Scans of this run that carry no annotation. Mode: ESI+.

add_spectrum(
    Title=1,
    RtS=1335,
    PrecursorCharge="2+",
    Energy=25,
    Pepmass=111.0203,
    mzs=[69.045, 77.999, 78.999, 87.004, 87.506, 88.004, 88.503, 89.507, 90.507, 90.948, 96.009, 97.009, 98.512, 99.512, 100.011, 108.518, 108.958, 111.020, 113.964, 115.964, 116.972, 131.974, 133.975, 156.991, 173.546, 202.078],
    intensities=[32, 23, 5, 82, 4, 100, 15, 9, 10, 6, 7, 34, 30, 46, 6, 5, 5, 9, 54, 45, 9, 22, 19, 4, 6, 9]
)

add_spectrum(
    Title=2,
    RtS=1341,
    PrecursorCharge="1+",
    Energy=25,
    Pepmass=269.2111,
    mzs=[67.058, 68.014, 71.086, 99.081, 135.117, 178.043, 202.078, 217.157, 228.231, 234.733, 235.842, 251.201, 261.039],
    intensities=[28, 29, 76, 83, 87, 29, 100, 32, 46, 28, 31, 77, 31]
)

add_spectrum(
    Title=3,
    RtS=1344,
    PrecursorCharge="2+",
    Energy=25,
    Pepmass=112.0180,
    mzs=[53.093, 54.055, 54.761, 59.224, 63.703, 73.476, 74.129, 77.177, 79.498, 88.004, 88.503, 88.506, 89.002, 90.507, 97.009, 98.007, 99.512, 100.510, 115.964, 116.962, 116.972, 117.959, 118.967, 129.787, 131.117, 133.975, 134.345, 134.973, 135.970, 138.177, 150.935, 150.941, 173.541, 175.807, 202.078],
    intensities=[4, 4, 6, 4, 4, 4, 4, 4, 4, 100, 24, 12, 74, 5, 28, 16, 31, 18, 54, 7, 14, 27, 9, 6, 5, 22, 5, 7, 13, 5, 9, 6, 5, 5, 13]
)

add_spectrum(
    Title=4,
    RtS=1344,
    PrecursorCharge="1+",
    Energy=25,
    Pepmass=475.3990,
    mzs=[155.019, 171.014, 172.013, 194.030, 223.118, 239.113, 262.129, 391.306, 407.301, 414.322, 475.400],
    intensities=[16, 100, 7, 19, 7, 39, 8, 15, 7, 4, 63]
)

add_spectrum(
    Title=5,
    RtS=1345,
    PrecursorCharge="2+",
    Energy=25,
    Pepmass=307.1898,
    mzs=[83.843, 85.392, 105.860, 108.103, 110.923, 140.638, 171.014, 173.541, 202.078, 202.332, 207.395, 230.164, 239.113, 268.998, 298.870, 298.955, 302.549, 510.961, 529.799],
    intensities=[47, 33, 33, 33, 35, 34, 65, 98, 100, 41, 38, 32, 59, 39, 37, 34, 32, 37, 43]
)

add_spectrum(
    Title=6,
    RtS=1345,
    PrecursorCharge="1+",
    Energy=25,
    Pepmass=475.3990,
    mzs=[150.935, 153.003, 154.003, 155.019, 171.014, 172.014, 173.011, 194.030, 202.078, 221.102, 223.118, 239.113, 240.114, 391.305, 392.308, 457.390, 458.391, 475.400],
    intensities=[4, 30, 4, 20, 100, 18, 7, 6, 6, 14, 10, 34, 9, 20, 14, 12, 11, 87]
)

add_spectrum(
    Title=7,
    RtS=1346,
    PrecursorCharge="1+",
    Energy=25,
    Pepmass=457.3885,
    mzs=[73.926, 88.076, 202.078, 253.727, 304.745, 308.952, 328.198, 365.398],
    intensities=[31, 62, 100, 32, 33, 36, 32, 31]
)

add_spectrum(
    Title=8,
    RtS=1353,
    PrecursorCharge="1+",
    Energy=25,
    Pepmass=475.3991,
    mzs=[153.003, 155.019, 171.014, 172.014, 173.011, 202.078, 221.103, 223.118, 239.113, 240.115, 391.306, 392.308, 457.389, 458.393, 459.391, 475.400],
    intensities=[30, 19, 100, 15, 8, 7, 14, 6, 24, 8, 14, 8, 9, 13, 5, 69]
)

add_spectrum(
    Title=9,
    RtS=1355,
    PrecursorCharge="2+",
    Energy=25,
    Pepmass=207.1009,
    mzs=[84.960, 115.964, 116.972, 133.975, 156.991, 165.114, 165.981, 165.991, 173.542, 173.551, 184.002, 202.078],
    intensities=[6, 100, 10, 41, 36, 10, 5, 6, 10, 7, 41, 9]
)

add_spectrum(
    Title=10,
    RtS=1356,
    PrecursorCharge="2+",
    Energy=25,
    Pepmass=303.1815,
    mzs=[76.440, 150.929, 150.936, 165.554, 202.078, 221.767, 237.537, 241.022, 256.842, 267.852, 304.782, 306.361, 444.266],
    intensities=[31, 45, 48, 32, 100, 31, 30, 36, 32, 29, 29, 34, 32]
)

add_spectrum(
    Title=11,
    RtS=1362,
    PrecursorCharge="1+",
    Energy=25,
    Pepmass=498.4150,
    mzs=[155.019, 171.014, 172.014, 178.035, 194.030, 223.118, 239.113, 262.129, 391.306, 407.300, 475.400, 476.402],
    intensities=[16, 100, 5, 5, 21, 7, 39, 7, 15, 6, 71, 21]
)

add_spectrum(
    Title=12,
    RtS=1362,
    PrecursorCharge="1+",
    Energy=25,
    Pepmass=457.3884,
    mzs=[88.076, 102.964, 202.078, 368.258, 454.096],
    intensities=[37, 32, 100, 35, 35]
)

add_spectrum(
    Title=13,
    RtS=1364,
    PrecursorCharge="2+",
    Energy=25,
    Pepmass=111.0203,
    mzs=[69.045, 77.999, 79.498, 87.004, 88.004, 88.503, 88.506, 89.507, 90.507, 90.948, 96.009, 97.010, 98.512, 99.512, 100.011, 108.518, 113.964, 115.964, 116.962, 116.972, 131.974, 133.975, 138.980, 173.542, 202.078],
    intensities=[28, 15, 4, 77, 100, 17, 5, 15, 5, 4, 4, 26, 26, 48, 5, 5, 43, 48, 4, 14, 19, 17, 5, 7, 8]
)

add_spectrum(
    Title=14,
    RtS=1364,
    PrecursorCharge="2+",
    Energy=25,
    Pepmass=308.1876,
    mzs=[98.475, 100.509, 114.391, 171.014, 173.545, 185.721, 194.355, 202.078, 244.094, 291.195, 572.829],
    intensities=[34, 30, 32, 44, 76, 34, 31, 100, 39, 49, 37]
)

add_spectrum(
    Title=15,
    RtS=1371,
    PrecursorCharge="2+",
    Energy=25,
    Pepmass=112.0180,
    mzs=[56.509, 59.601, 63.456, 79.861, 85.575, 88.004, 88.503, 89.002, 93.246, 97.009, 98.007, 99.512, 100.011, 100.510, 115.964, 116.962, 116.972, 117.959, 118.967, 125.695, 133.975, 135.970, 138.980, 139.153, 150.292, 157.046, 173.548, 202.078, 215.657],
    intensities=[6, 6, 5, 6, 7, 100, 46, 68, 7, 35, 28, 54, 12, 37, 61, 14, 22, 33, 8, 6, 18, 20, 7, 6, 7, 6, 8, 19, 7]
)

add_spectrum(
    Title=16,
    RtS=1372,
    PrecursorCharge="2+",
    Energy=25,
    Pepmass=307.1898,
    mzs=[78.894, 83.494, 91.774, 98.984, 104.599, 131.590, 150.932, 161.259, 171.014, 202.078, 211.110, 211.888, 238.697, 270.263, 272.043, 278.472, 289.202, 500.136],
    intensities=[37, 33, 30, 60, 35, 31, 34, 35, 65, 100, 39, 38, 33, 33, 34, 30, 34, 35]
)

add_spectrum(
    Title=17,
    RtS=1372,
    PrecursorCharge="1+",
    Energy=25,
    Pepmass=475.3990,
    mzs=[155.019, 171.014, 172.013, 194.030, 223.118, 239.113, 240.113, 262.129, 391.306, 407.301, 457.390, 475.400],
    intensities=[13, 86, 5, 17, 7, 29, 4, 6, 13, 4, 4, 100]
)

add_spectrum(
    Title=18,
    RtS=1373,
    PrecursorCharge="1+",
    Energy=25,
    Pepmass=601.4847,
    mzs=[88.904, 115.849, 133.887, 150.928, 150.935, 164.800, 174.219, 197.012, 198.991, 202.078, 213.006, 214.986, 229.001, 230.980, 247.012, 267.090, 272.018, 281.105, 342.309, 418.350, 564.944, 601.486],
    intensities=[3, 3, 3, 4, 6, 3, 3, 9, 4, 10, 12, 15, 38, 4, 5, 4, 3, 10, 3, 3, 3, 100]
)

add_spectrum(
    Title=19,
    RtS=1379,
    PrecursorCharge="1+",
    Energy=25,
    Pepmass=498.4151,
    mzs=[155.019, 171.014, 172.014, 178.035, 194.030, 223.118, 239.113, 262.129, 391.306, 407.301, 475.400, 476.402],
    intensities=[16, 100, 6, 4, 21, 5, 32, 6, 13, 5, 92, 28]
)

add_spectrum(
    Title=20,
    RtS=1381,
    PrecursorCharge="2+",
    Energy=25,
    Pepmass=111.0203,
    mzs=[55.054, 67.858, 69.045, 72.937, 76.160, 87.004, 88.004, 88.503, 90.425, 90.835, 96.009, 97.009, 97.508, 98.512, 99.512, 100.011, 106.015, 108.518, 111.020, 112.611, 113.964, 115.964, 116.972, 120.025, 131.974, 133.975, 134.973, 139.988, 146.409, 153.767, 154.990, 156.991, 168.079, 173.548, 199.258, 202.078],
    intensities=[6, 5, 43, 6, 5, 61, 11, 13, 4, 4, 33, 100, 5, 65, 47, 13, 36, 72, 45, 4, 52, 58, 19, 7, 36, 28, 5, 10, 5, 5, 16, 17, 4, 10, 5, 12]
)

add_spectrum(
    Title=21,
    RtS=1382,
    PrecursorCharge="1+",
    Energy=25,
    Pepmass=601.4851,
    mzs=[94.985, 129.865, 135.939, 150.934, 150.945, 157.915, 162.925, 167.830, 173.177, 197.011, 198.991, 202.078, 213.007, 214.986, 229.001, 230.001, 267.089, 281.106, 283.085, 297.101, 297.183, 299.081, 339.788, 435.279, 547.121, 601.486],
    intensities=[7, 7, 7, 9, 7, 7, 7, 7, 8, 17, 9, 20, 38, 33, 100, 13, 19, 27, 18, 14, 8, 9, 8, 9, 8, 33]
)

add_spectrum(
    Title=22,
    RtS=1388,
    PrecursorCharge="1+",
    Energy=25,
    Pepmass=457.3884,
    mzs=[88.076, 88.112, 111.996, 171.014, 190.132, 202.078, 211.257, 213.180, 216.999, 261.094, 306.205],
    intensities=[40, 28, 30, 56, 35, 100, 35, 39, 37, 36, 33]
)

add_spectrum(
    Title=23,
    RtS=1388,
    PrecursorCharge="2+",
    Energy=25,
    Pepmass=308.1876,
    mzs=[76.835, 88.838, 90.991, 91.970, 94.455, 98.984, 104.448, 117.091, 120.149, 124.278, 127.573, 129.723, 131.796, 150.930, 150.937, 171.014, 173.546, 202.078, 221.564, 224.199, 225.553, 239.113, 405.824, 529.123, 529.529, 538.249],
    intensities=[34, 29, 31, 28, 29, 36, 31, 50, 34, 28, 35, 32, 29, 50, 45, 43, 36, 100, 29, 30, 36, 46, 35, 32, 32, 31]
)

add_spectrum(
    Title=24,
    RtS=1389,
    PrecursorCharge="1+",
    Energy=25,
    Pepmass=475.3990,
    mzs=[155.019, 171.014, 172.014, 178.035, 194.030, 223.118, 239.113, 240.115, 262.129, 391.306, 392.308, 407.301, 475.400],
    intensities=[14, 83, 7, 4, 19, 5, 33, 4, 6, 16, 4, 5, 100]
)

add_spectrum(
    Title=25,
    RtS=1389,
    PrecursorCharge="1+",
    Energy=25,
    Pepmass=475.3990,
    mzs=[153.003, 154.003, 155.019, 171.014, 172.013, 173.011, 202.078, 221.102, 223.118, 239.113, 240.114, 391.306, 392.309, 457.390, 458.392, 459.392, 475.400],
    intensities=[35, 5, 17, 100, 17, 6, 7, 14, 7, 30, 7, 13, 11, 11, 15, 4, 74]
)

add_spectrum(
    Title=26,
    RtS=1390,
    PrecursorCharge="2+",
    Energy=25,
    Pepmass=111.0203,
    mzs=[69.045, 77.999, 78.999, 79.498, 87.004, 87.506, 88.004, 88.503, 88.506, 89.507, 90.507, 90.948, 97.010, 98.512, 99.512, 100.011, 100.014, 108.517, 111.020, 113.964, 115.964, 116.972, 131.974, 133.975, 138.980, 202.078],
    intensities=[38, 17, 7, 4, 66, 6, 100, 21, 5, 6, 5, 4, 32, 19, 52, 9, 4, 5, 4, 46, 52, 16, 18, 22, 4, 9]
)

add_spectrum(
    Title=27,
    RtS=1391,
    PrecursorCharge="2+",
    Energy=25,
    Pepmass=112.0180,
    mzs=[54.123, 65.400, 67.661, 77.785, 81.705, 82.710, 83.757, 88.004, 88.503, 97.009, 97.508, 97.511, 98.007, 99.512, 100.011, 100.510, 106.015, 107.013, 108.517, 109.515, 112.018, 115.964, 116.972, 117.959, 117.997, 118.967, 133.974, 134.973, 135.970, 171.184, 173.546, 180.627, 196.050, 202.078],
    intensities=[9, 9, 9, 9, 9, 9, 9, 11, 35, 100, 19, 12, 74, 37, 29, 33, 26, 27, 60, 44, 37, 57, 15, 40, 9, 12, 45, 15, 17, 9, 41, 9, 10, 27]
)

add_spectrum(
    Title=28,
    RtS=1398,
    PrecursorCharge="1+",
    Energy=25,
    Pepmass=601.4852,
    mzs=[84.965, 124.080, 136.021, 150.938, 174.051, 180.854, 197.012, 198.991, 202.078, 211.867, 213.006, 214.986, 229.001, 230.001, 247.011, 267.090, 281.106, 283.084, 297.100, 299.080, 368.810, 407.739, 551.678, 589.431, 601.486],
    intensities=[2, 2, 2, 2, 2, 2, 7, 4, 7, 2, 12, 10, 29, 4, 2, 6, 6, 3, 4, 2, 2, 2, 2, 2, 100]
)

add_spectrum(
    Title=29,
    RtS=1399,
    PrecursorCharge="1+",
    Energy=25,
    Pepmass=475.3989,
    mzs=[155.019, 171.014, 172.014, 178.035, 194.030, 223.118, 239.113, 262.129, 391.306, 407.301, 475.400],
    intensities=[16, 91, 7, 4, 18, 5, 29, 7, 14, 6, 100]
)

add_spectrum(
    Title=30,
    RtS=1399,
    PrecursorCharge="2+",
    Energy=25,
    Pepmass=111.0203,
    mzs=[69.045, 77.999, 78.999, 87.004, 87.506, 88.004, 88.503, 88.506, 89.507, 90.507, 90.948, 96.009, 97.009, 98.512, 99.512, 111.020, 113.964, 115.964, 116.962, 116.972, 131.974, 133.975, 138.980, 150.937, 202.078],
    intensities=[28, 17, 6, 58, 7, 100, 16, 5, 9, 8, 7, 7, 35, 18, 53, 6, 51, 42, 7, 14, 16, 23, 8, 4, 10]
)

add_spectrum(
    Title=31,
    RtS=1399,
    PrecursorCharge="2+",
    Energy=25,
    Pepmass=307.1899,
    mzs=[86.806, 88.709, 101.996, 102.291, 115.554, 120.443, 127.143, 133.112, 133.965, 143.930, 150.933, 150.940, 164.464, 171.014, 173.547, 178.895, 202.078, 239.113, 284.528, 315.818, 525.724, 568.635],
    intensities=[31, 32, 30, 28, 29, 31, 35, 34, 30, 31, 54, 38, 30, 42, 46, 34, 100, 36, 33, 34, 37, 35]
)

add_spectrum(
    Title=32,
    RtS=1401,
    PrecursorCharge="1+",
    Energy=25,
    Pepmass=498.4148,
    mzs=[155.019, 171.014, 172.014, 178.035, 194.030, 223.118, 239.113, 240.114, 262.129, 391.306, 407.301, 475.400, 476.402],
    intensities=[16, 100, 6, 4, 20, 7, 36, 4, 7, 17, 6, 89, 30]
)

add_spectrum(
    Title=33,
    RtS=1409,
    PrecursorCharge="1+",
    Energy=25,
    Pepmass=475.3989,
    mzs=[155.019, 171.014, 172.014, 178.035, 194.030, 223.118, 239.113, 262.129, 391.306, 392.309, 407.301, 475.400],
    intensities=[15, 100, 5, 5, 23, 7, 34, 7, 15, 4, 5, 86]
)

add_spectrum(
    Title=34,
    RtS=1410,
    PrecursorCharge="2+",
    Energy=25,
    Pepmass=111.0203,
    mzs=[69.045, 86.231, 87.004, 88.004, 88.503, 96.009, 97.009, 98.512, 99.013, 99.512, 100.011, 106.015, 108.518, 109.019, 111.020, 113.964, 115.964, 116.430, 116.972, 126.830, 131.533, 131.974, 132.449, 133.975, 134.663, 138.980, 139.988, 154.990, 156.990, 157.513, 166.398, 173.545, 177.530, 202.078, 202.408, 203.555],
    intensities=[51, 5, 46, 10, 17, 35, 100, 88, 6, 54, 17, 35, 66, 8, 63, 42, 55, 6, 17, 6, 15, 33, 5, 30, 5, 11, 6, 11, 20, 5, 6, 10, 5, 14, 5, 5]
)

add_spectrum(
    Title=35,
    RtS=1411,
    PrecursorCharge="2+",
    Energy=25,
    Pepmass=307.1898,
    mzs=[84.921, 104.476, 105.333, 116.170, 137.699, 171.014, 173.542, 196.992, 202.078, 202.094, 221.114, 239.113, 318.137],
    intensities=[28, 26, 26, 27, 28, 65, 100, 32, 85, 27, 33, 49, 28]
)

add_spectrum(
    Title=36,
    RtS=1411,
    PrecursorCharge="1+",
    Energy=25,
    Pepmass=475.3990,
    mzs=[155.019, 171.014, 172.014, 173.011, 178.035, 194.030, 195.030, 202.078, 223.118, 239.113, 240.114, 262.129, 391.306, 392.309, 407.300, 475.400],
    intensities=[14, 100, 18, 9, 5, 24, 5, 4, 6, 32, 9, 8, 11, 9, 5, 68]
)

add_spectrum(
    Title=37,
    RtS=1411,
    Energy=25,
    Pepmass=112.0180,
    mzs=[55.054, 57.935, 58.916, 78.999, 85.037, 88.004, 89.002, 90.093, 97.009, 98.007],
    intensities=[5, 5, 6, 7, 5, 100, 41, 5, 17, 15]
)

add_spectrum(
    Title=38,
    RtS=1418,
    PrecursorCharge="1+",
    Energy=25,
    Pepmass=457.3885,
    mzs=[73.002, 88.076, 171.015, 202.078, 236.930, 239.113, 298.156, 339.959, 341.335, 366.038, 383.904],
    intensities=[30, 52, 44, 100, 30, 31, 31, 31, 33, 30, 27]
)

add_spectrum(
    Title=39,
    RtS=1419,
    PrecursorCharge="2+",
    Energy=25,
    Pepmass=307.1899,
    mzs=[76.557, 89.186, 90.356, 94.166, 96.914, 108.760, 114.471, 150.942, 150.963, 171.014, 173.547, 188.139, 202.078, 239.113, 299.068, 310.091, 401.416, 462.189],
    intensities=[27, 27, 27, 28, 24, 28, 28, 29, 39, 75, 43, 32, 100, 45, 30, 34, 31, 29]
)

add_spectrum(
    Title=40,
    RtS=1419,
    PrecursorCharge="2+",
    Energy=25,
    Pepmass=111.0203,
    mzs=[53.479, 59.054, 66.060, 69.045, 72.937, 74.382, 85.580, 87.004, 88.004, 88.503, 90.948, 96.009, 97.009, 98.512, 98.744, 99.512, 100.011, 106.015, 108.518, 111.020, 113.964, 115.964, 116.962, 116.972, 120.025, 131.533, 131.933, 131.974, 133.975, 134.972, 139.988, 154.990, 156.991, 173.545, 202.078, 210.714],
    intensities=[4, 4, 5, 53, 5, 4, 5, 37, 13, 17, 5, 21, 100, 56, 5, 45, 21, 23, 73, 45, 33, 44, 5, 15, 14, 12, 4, 37, 28, 5, 6, 16, 13, 6, 11, 6]
)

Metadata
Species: Homo sapiens
Mass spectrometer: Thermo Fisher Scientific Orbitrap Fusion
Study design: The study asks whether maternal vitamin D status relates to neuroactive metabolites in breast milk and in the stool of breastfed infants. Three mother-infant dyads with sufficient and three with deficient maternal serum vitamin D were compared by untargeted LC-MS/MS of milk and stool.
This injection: extract: methanol; clinical group: maternal vitamin D deficient (25-D <20 ng/mL); material: breast milk; chromatography: Reversed phase; Phenomenex Luna C18 (100 mm x 1 mm, 3-micron, 100 angstrom Pore); vitamin d status: Low
Data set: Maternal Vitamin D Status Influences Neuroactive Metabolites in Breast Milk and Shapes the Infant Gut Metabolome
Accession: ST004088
